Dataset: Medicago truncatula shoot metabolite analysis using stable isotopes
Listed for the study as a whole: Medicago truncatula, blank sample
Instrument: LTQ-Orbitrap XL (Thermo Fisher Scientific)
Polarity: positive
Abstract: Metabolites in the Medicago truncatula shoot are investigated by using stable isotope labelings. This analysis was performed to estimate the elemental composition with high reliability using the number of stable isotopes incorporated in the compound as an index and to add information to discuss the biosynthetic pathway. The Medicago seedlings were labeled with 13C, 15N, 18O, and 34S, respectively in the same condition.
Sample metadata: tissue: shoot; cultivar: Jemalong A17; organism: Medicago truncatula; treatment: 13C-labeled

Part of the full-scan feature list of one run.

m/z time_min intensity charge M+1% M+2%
149.103 7.34 7.1e5 - - -
136.107 7.36 7.5e5 - - -
120.093 7.36 6.8e5 - - -
123.103 7.39 8.7e6 - - -
122.100 7.39 5.3e6 1 2 1
123.103 7.41 5.7e6 - - -
137.074 7.46 1.5e6 - - -
144.102 7.80 2.7e6 - - -
144.102 7.89 2.9e6 - - -
137.074 7.98 1.1e6 - - -
137.074 8.04 1.1e6 - - -
144.102 8.13 2.1e6 - - -
158.118 8.25 2.0e6 - - -
123.103 8.31 6.9e5 - - -
158.118 8.38 8.4e6 1 9 -
137.074 8.38 9.0e5 - - -
137.074 8.77 8.5e5 - - -
158.118 8.94 1.3e6 - - -
208.092 9.56 5.6e6 1 5 1
207.089 9.56 2.7e6 - - -
206.086 9.56 7.1e5 - - -
195.088 9.97 7.4e5 - - -
146.093 10.18 4.6e6 1 13 7
151.109 10.18 7.7e5 - - -
155.075 10.21 3.2e6 - - -
140.075 10.21 2.3e6 1 14 -
308.155 10.21 9.2e5 - - -
153.069 10.21 9.0e5 1 8 12
158.118 10.23 1.1e7 - - -
317.121 10.23 1.3e6 - - -
316.118 10.23 1.1e6 - - -
318.125 10.23 8.7e5 - - -
208.092 11.49 8.2e6 1 5 1
207.089 11.49 4.0e6 - - -
206.086 11.49 9.9e5 - - -
239.111 11.97 1.1e6 - - -
238.108 11.97 9.2e5 - - -
237.104 11.97 8.3e5 - - -
338.155 12.00 8.7e5 1 12 10
292.170 12.16 3.0e6 1 4 2
